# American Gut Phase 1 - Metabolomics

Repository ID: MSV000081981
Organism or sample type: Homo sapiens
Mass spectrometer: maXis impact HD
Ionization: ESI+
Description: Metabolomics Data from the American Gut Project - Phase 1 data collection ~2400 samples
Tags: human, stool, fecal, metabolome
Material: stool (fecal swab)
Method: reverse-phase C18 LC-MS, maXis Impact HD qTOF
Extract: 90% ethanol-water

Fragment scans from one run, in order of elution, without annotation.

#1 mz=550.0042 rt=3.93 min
89.0581   411, 110.0993   86, 115.0745   84, 124.0759   175, 133.0852   999, 142.0858   117, 146.0889   142, 155.0972   264, 155.9589   91, 161.1200   101, 166.0911   81, 173.0855   107, 177.1104   905, 190.1181   86, 198.8295   81, 199.1231   147, 210.1204   140, 221.1343   175, 224.8749   86, 243.1474   254, 265.1685   91, 275.0570   104, 512.3044   99, 514.2546   101, 537.3174   99, 547.2508   157, 547.3639   188, 548.3532   172

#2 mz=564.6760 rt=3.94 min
89.0580   430, 102.0653   474, 118.0832   158, 124.0785   170, 130.0690   146, 133.0844   999, 144.0730   265, 155.0972   683, 166.0917   284, 177.1090   588, 177.1319   170, 178.1106   186, 199.1234   300, 221.1371   178, 232.1265   300, 235.0637   142, 243.1496   608, 254.1424   150, 265.1657   217, 266.0236   190, 309.1883   174, 318.1519   233, 483.2920   197, 485.3036   217, 524.0451   150, 525.2391   170, 561.3550   205, 561.7193   213

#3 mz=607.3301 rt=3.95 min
115.0705   88, 121.0983   101, 133.0812   95, 143.1078   98, 162.0858   132, 180.0992   199, 239.0970   93, 257.1292   101, 261.1505   119, 273.1550   142, 287.1388   163, 299.1692   90, 301.1530   612, 302.1547   90, 303.1252   163, 303.1703   126, 315.1384   90, 317.1473   250, 319.1623   142, 325.1744   103, 356.9489   98, 419.2190   106, 432.0357   129, 532.2162   90, 583.2469   150, 604.3737   101, 605.3040   173, 607.3260   999

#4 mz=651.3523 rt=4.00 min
85.9392   127, 87.0407   146, 95.0844   66, 133.0852   96, 144.0783   96, 177.1095   102, 187.1412   74, 221.1347   80, 222.0926   66, 229.0325   80, 235.0900   72, 271.1406   66, 299.1103   96, 314.0982   96, 331.2013   74, 434.2518   96, 440.0768   85, 451.2042   107, 509.2206   74, 514.1679   94, 539.1973   77, 563.2878   69, 569.2998   69, 579.3525   69, 622.0234   105, 648.3138   94, 649.3223   118, 651.3601   999

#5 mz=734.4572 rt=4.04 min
89.0565   180, 109.1013   84, 125.0930   89, 168.1031   81, 177.1104   150, 197.1143   135, 199.1506   92, 215.1266   981, 216.1306   102, 259.1502   163, 269.1339   92, 271.0333   94, 280.1968   86, 303.1758   270, 348.2020   97, 364.1740   89, 384.1566   81, 412.1621   102, 413.9626   81, 465.0855   81, 467.1810   92, 520.0730   99, 526.6686   84, 663.0712   84, 693.0343   89, 717.4463   122, 718.4456   122, 734.4600   999

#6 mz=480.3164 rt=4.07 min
89.0582   41, 190.0810   42, 382.3464   999, 383.3491   265, 384.3538   45, 459.3586   64, 480.3116   176

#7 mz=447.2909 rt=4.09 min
128.0689   98, 161.1310   105, 271.2065   54, 428.3154   999, 429.3199   289, 430.3305   361, 431.3289   71, 447.2915   599

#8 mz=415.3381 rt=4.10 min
115.0520   28, 145.0954   25, 149.0971   26, 160.0818   34, 197.0321   30, 197.1292   31, 205.0867   28, 210.9646   34, 211.0407   35, 248.1507   34, 276.1236   26, 278.9951   34, 314.2735   30, 327.0225   30, 330.1089   29, 331.2000   28, 331.2342   26, 339.1118   33, 339.2287   42, 345.0242   33, 346.9596   37, 349.9787   32, 353.1520   31, 368.9162   26, 405.2460   35, 413.1729   41, 413.2275   44, 415.3388   999

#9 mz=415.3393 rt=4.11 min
97.0579   46, 133.1026   57, 140.0746   48, 145.0992   33, 155.0812   36, 155.1070   44, 185.0790   38, 189.1640   38, 193.1321   48, 201.1635   41, 208.1062   40, 215.1122   44, 217.0253   38, 251.0906   58, 259.1806   34, 306.0978   33, 317.2112   65, 323.6740   35, 341.2728   39, 392.0935   36, 398.1957   35, 398.2983   39, 398.3493   33, 399.2821   40, 413.1902   53, 413.2182   46, 413.2770   62, 415.3383   999

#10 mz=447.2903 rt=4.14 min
128.0673   77, 161.1319   91, 193.0449   41, 271.2050   117, 272.2061   53, 428.3156   999, 429.3176   238, 430.3302   387, 431.3324   61, 447.2939   788

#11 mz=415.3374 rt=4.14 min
87.0390   36, 107.0483   135, 109.0985   33, 136.0151   33, 142.1225   45, 143.0111   36, 170.0634   36, 172.0726   32, 175.1101   49, 183.1161   32, 187.0768   36, 201.1690   40, 229.0991   30, 265.1353   33, 271.1736   50, 275.7426   41, 309.2228   54, 312.1206   132, 313.1999   33, 335.1591   40, 349.0768   48, 379.2420   31, 384.8290   32, 398.3160   70, 410.2943   32, 413.1675   81, 413.2146   42, 415.3382   999

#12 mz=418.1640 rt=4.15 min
89.0564   84, 107.0474   999, 108.0493   168, 115.0533   62, 130.0637   84, 131.0001   53, 131.0822   56, 160.0630   64, 163.1089   130, 175.1409   51, 190.0766   57, 199.1348   59, 206.0819   194, 221.0347   56, 221.1617   67, 237.1586   71, 283.1544   276, 284.1620   57, 285.1688   62, 288.1343   57, 312.1218   950, 313.1295   87, 337.0340   54, 343.1655   82, 344.1915   69, 415.3412   378, 416.3504   774, 418.1665   265

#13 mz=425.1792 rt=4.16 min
89.0584   51, 117.0907   81, 147.1170   65, 181.1231   69, 198.1571   55, 213.0515   94, 215.1254   130, 223.1488   57, 226.1414   53, 233.1696   55, 243.0846   65, 245.1082   63, 249.1583   53, 278.9028   65, 299.1243   59, 300.1269   57, 305.1332   87, 312.8153   69, 341.1624   67, 350.2628   63, 365.1581   171, 366.1533   94, 384.1926   57, 384.9630   59, 390.2775   57, 401.0885   59, 423.2560   81, 425.1735   999

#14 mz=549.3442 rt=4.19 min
143.0690   53, 166.0877   53, 190.1205   54, 199.1321   81, 207.1223   53, 224.0426   54, 226.1390   82, 282.1562   58, 299.1738   933, 300.1802   852, 301.1895   173, 373.0881   59, 424.2548   236, 425.2534   190, 426.2117   77, 426.2728   107, 444.1866   56, 445.1331   59, 473.3525   58, 481.1726   56, 505.1212   61, 511.8400   59, 525.2819   54, 546.3519   157, 547.2001   77, 547.2646   162, 547.3593   242, 549.3483   999

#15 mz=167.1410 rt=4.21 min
79.0524   53, 81.0633   88, 83.0756   40, 84.9567   139, 107.0827   44, 109.0986   97, 124.0822   42, 127.0216   53, 143.9946   61, 147.0625   60, 149.1296   328, 167.1420   999

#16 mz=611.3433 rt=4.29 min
89.0577   51, 117.0530   53, 126.0863   55, 133.0849   58, 149.0824   119, 150.0847   145, 168.1042   399, 169.1038   90, 199.1221   56, 223.1265   56, 233.1642   161, 275.1702   224, 281.1332   72, 291.1691   124, 293.1855   999, 294.1907   185, 396.2087   53, 465.2196   84, 514.1706   53, 561.9711   53, 566.0379   76, 590.3057   106, 593.0486   58, 593.3350   69, 608.3212   93, 609.2778   64, 609.3397   113, 611.3373   621

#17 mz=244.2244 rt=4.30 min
100.0766   66, 122.0256   74, 186.9873   56, 187.0286   56, 189.1221   53, 190.1179   101, 197.1353   50, 216.0745   87, 217.0383   69, 220.8944   58, 226.1609   85, 226.2140   999, 227.2184   58, 228.2313   72, 231.0142   80, 244.2277   882

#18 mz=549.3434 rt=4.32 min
89.0567   49, 131.0890   49, 133.0841   37, 195.1389   35, 208.0925   41, 210.1112   35, 211.1212   46, 215.0783   36, 225.1345   56, 227.1512   51, 239.1479   71, 246.0674   51, 255.1843   41, 269.1149   44, 285.1572   54, 299.1761   804, 300.1806   723, 301.1877   298, 302.1898   43, 393.2105   35, 424.2455   66, 425.2644   118, 426.2722   303, 426.3237   41, 488.3406   139, 516.0360   35, 547.3311   83, 549.3436   999

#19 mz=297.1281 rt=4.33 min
85.1012   66, 95.0808   158, 106.0344   40, 127.0911   40, 129.0680   43, 133.0935   57, 139.1095   43, 141.1299   45, 148.0806   40, 153.0642   50, 155.1019   76, 175.1113   90, 191.0039   47, 198.0415   43, 201.0717   52, 205.0383   57, 215.1132   50, 228.9933   47, 229.0364   42, 235.0978   42, 235.1285   161, 237.1028   99, 243.0376   50, 259.1109   69, 278.0157   85, 295.1164   43, 295.1459   170, 297.1302   999

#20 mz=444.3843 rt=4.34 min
84.0779   24, 89.0554   23, 101.0623   24, 107.0506   19, 122.0958   20, 136.1152   19, 145.0955   24, 156.1013   19, 169.0596   30, 210.1535   24, 234.8364   21, 236.1761   19, 250.1212   19, 327.2670   38, 357.0423   26, 387.8979   21, 389.2750   22, 411.1003   24, 426.2975   39, 428.2413   19, 428.3116   47, 434.2477   21, 441.2031   31, 442.2225   35, 442.2761   30, 442.3655   48, 442.7519   30, 444.3818   999

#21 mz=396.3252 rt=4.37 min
81.0723   31, 87.0443   32, 107.0833   31, 135.1075   29, 147.1145   29, 161.0523   23, 175.1360   25, 218.1198   21, 228.1210   23, 229.1558   26, 259.1632   28, 267.1716   32, 274.0196   29, 296.1256   22, 316.0881   21, 337.1099   35, 353.2855   21, 355.1183   43, 356.1180   21, 357.1554   23, 363.2142   25, 373.1260   64, 374.2124   29, 386.0793   40, 389.1169   22, 394.1703   34, 394.3140   38, 396.3254   999

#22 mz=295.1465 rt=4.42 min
95.0862   68, 129.0681   68, 133.0473   60, 149.0590   60, 153.1270   83, 175.1084   159, 183.1368   68, 185.1032   46, 219.1040   145, 221.0806   114, 233.1192   51, 235.1306   341, 235.1698   114, 236.1285   137, 256.2639   65, 259.0883   46, 264.0640   88, 265.1269   80, 271.0169   54, 275.1583   60, 278.2090   63, 284.0700   46, 293.1292   65, 295.1474   999

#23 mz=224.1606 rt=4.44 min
91.0550   69, 105.0292   39, 119.0392   41, 119.0828   56, 121.0617   54, 126.9680   45, 133.0977   62, 175.1146   52, 207.0151   41, 212.8568   43, 214.9793   49, 224.1615   999

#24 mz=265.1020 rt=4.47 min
105.0664   86, 113.0566   73, 113.0928   119, 130.0665   79, 131.0686   86, 165.0879   89, 174.9161   115, 181.0841   69, 193.0785   79, 205.9811   92, 224.0039   112, 224.1555   73, 231.1690   79, 233.0552   158, 235.1157   63, 245.0931   76, 247.1179   96, 263.2391   53, 265.1016   999

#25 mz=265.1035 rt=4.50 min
87.0408   88, 95.0833   88, 115.1078   82, 117.0895   98, 119.0137   101, 129.0260   69, 141.9278   60, 144.0419   54, 145.0968   63, 153.0042   63, 203.1097   60, 224.1235   107, 225.0402   82, 236.2081   88, 249.1985   104, 262.2415   107, 265.1020   999

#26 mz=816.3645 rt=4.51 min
133.0832   167, 175.0361   97, 193.0473   255, 237.0701   128, 240.1250   94, 273.0537   128, 293.1130   88, 319.1350   103, 341.0613   137, 359.0761   121, 369.0553   94, 385.0916   668, 386.0934   152, 400.3646   131, 413.1443   109, 416.3126   128, 417.2383   97, 429.1158   440, 430.1195   100, 473.1342   197, 481.2530   121, 632.3301   106, 799.3031   103, 799.3528   191, 800.3464   112, 801.3601   94, 813.2943   158, 816.3682   999

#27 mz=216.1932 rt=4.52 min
156.1707   62, 174.1838   760, 175.1877   110, 184.1749   34, 198.1826   75, 216.1946   999

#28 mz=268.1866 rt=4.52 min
85.1006   49, 167.0313   35, 176.9722   49, 179.1390   66, 180.1284   71, 189.0394   42, 251.1654   92, 257.1384   68, 266.1083   40, 268.1870   999

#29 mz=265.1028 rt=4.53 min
86.9531   62, 107.0481   43, 172.9908   51, 187.0254   73, 190.1621   57, 193.0827   125, 201.0780   92, 205.1159   73, 230.1763   89, 239.0392   43, 265.1046   999

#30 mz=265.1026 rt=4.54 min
95.0831   125, 147.1011   44, 159.9916   61, 193.0796   39, 219.1157   66, 247.1236   56, 263.1269   66, 263.1629   56, 265.1038   999

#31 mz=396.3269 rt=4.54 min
118.0763   13, 119.9126   18, 120.0073   14, 126.1202   16, 149.0937   12, 161.0956   15, 167.1059   20, 171.0169   20, 200.1480   20, 203.1835   18, 222.9596   13, 231.0841   15, 255.2053   29, 268.1155   21, 277.1519   15, 292.8949   13, 295.1844   25, 316.1954   16, 317.2607   15, 320.1048   17, 328.3970   15, 329.8432   14, 337.1562   15, 379.1514   14, 394.1461   13, 394.3130   23, 396.3248   999

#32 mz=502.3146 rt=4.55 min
82.9446   103, 95.0823   109, 107.0785   91, 111.0794   100, 161.1311   228, 165.1052   103, 173.0813   115, 177.1106   162, 185.1948   115, 196.0915   147, 202.1283   112, 215.1779   100, 271.2019   896, 293.1354   103, 365.2952   94, 369.0142   106, 414.2670   172, 414.3056   128, 424.2840   244, 425.2854   122, 442.2914   999, 443.2960   169, 446.8069   109, 484.3107   262, 488.2759   156, 499.1100   94, 500.3268   162, 502.3201   937

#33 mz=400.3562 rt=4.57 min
398.3403   268, 400.3562   999

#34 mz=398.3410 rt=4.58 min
396.3266   32, 398.3405   999

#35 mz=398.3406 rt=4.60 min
396.3285   18, 398.3408   999

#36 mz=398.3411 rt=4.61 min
396.3228   7, 398.3405   999

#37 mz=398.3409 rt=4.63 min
396.3177   8, 398.3409   999

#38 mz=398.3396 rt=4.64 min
396.3267   7, 398.3406   999

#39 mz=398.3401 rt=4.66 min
396.3283   10, 398.3409   999

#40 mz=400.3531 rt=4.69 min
398.3407   327, 400.3564   999

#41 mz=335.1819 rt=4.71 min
83.0843   77, 109.0965   116, 111.1148   96, 130.0689   80, 137.1285   67, 139.0788   80, 161.1333   74, 180.1136   129, 181.1192   71, 203.1119   74, 205.0782   71, 219.0982   90, 223.1748   106, 233.8457   71, 237.1851   74, 241.1194   103, 251.0829   96, 268.0979   116, 277.1327   173, 279.2278   103, 293.1698   112, 301.1835   129, 304.1572   90, 317.1673   96, 319.6738   77, 333.0586   96, 333.2936   116, 335.1797   999

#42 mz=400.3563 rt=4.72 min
398.3409   236, 400.3565   999

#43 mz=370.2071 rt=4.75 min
100.1098   77, 124.0844   87, 132.0108   152, 137.0419   90, 137.0556   80, 145.0058   90, 173.1332   124, 179.1770   93, 191.1374   68, 192.0337   74, 199.0636   130, 218.9992   114, 221.1305   136, 223.1000   71, 224.9956   80, 242.2074   127, 243.1261   74, 251.1436   71, 252.0671   90, 265.1461   124, 293.0352   84, 302.7272   90, 305.0878   77, 310.1872   90, 311.1797   77, 368.2161   99, 368.2485   90, 370.2047   999

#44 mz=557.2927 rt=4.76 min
109.1028   47, 117.0902   95, 133.0843   95, 135.1118   48, 145.0293   42, 175.1268   66, 176.1361   48, 188.1025   47, 190.1172   49, 201.1286   39, 233.1713   87, 234.1034   63, 235.2056   51, 284.0577   44, 292.2056   47, 327.2066   48, 348.1589   48, 348.2319   56, 349.2612   48, 443.3638   40, 477.3718   49, 486.0979   43, 502.2853   44, 541.4001   115, 542.3525   67, 542.4056   51, 555.2485   75, 557.2949   999

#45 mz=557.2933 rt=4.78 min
89.0604   23, 107.0548   19, 109.0964   24, 117.0887   133, 131.0672   23, 170.0888   18, 174.0397   24, 175.1293   44, 219.0822   19, 232.0838   19, 233.1673   54, 291.2173   47, 337.1555   20, 337.2366   18, 349.2537   22, 403.2391   18, 433.1826   21, 454.0468   19, 459.8419   21, 521.8437   18, 534.5399   19, 541.3946   88, 542.3951   30, 554.2621   18, 554.6675   19, 555.2462   62, 555.3470   28, 557.2936   999

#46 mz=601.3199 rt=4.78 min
139.0370   38, 147.1207   29, 159.1034   38, 171.0836   32, 174.1157   36, 184.1255   34, 217.1521   33, 227.1372   57, 245.1433   34, 282.1729   30, 294.2030   36, 316.1632   33, 344.2206   32, 365.1565   36, 397.1576   37, 441.2696   29, 453.1964   30, 467.2386   41, 479.2231   56, 480.1318   35, 489.3563   29, 539.2511   38, 555.3668   32, 558.9981   37, 599.2821   175, 599.3503   68, 599.4263   30, 601.3184   999

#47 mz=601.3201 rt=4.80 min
90.0607   40, 182.1007   40, 184.0440   57, 216.1294   58, 227.1140   39, 227.1456   73, 243.1441   38, 248.1483   38, 273.2365   41, 295.1940   40, 297.1259   54, 301.0884   38, 305.1510   41, 349.1773   45, 359.1884   45, 389.0870   59, 479.2171   39, 536.0182   49, 539.2332   39, 554.7878   41, 590.3063   53, 593.3557   40, 598.2352   39, 598.3561   60, 598.6959   43, 599.1607   40, 599.2548   135, 601.3195   999

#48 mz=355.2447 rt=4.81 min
79.0526   20, 99.0819   20, 104.9928   26, 119.0821   23, 121.0632   40, 134.0898   19, 147.1152   29, 157.0993   30, 163.0660   18, 171.0070   18, 191.1408   28, 202.1129   29, 209.1148   20, 211.1482   30, 249.0410   29, 250.0481   18, 277.1754   24, 295.1455   23, 301.2151   19, 311.2120   18, 319.1902   21, 336.0988   18, 336.2198   18, 337.1830   19, 337.2338   18, 353.0727   20, 353.2202   33, 355.2421   999

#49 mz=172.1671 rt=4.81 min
102.0905   117, 122.0182   36, 172.1669   999

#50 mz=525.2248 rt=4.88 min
117.0682   44, 119.0877   47, 145.0957   58, 200.2067   52, 203.1388   133, 205.1064   47, 218.8298   58, 244.1415   44, 251.1640   47, 255.1676   49, 267.0233   70, 284.2242   47, 285.1538   89, 317.1230   45, 317.2369   61, 335.1117   47, 345.1575   74, 385.2272   49, 405.1862   88, 415.2000   52, 459.2640   64, 465.2079   174, 465.2580   49, 466.2046   72, 471.3278   55, 488.2781   66, 522.3724   50, 525.2318   999

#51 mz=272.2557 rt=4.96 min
88.0729   55, 121.0965   50, 141.1221   68, 155.0802   63, 156.1078   100, 183.1150   42, 187.0720   73, 212.2297   94, 217.1966   50, 220.1236   52, 232.2006   81, 239.1498   73, 242.1013   66, 243.2719   84, 254.2476   925, 255.2496   228, 256.2589   94, 261.1121   87, 262.1234   89, 272.2557   999
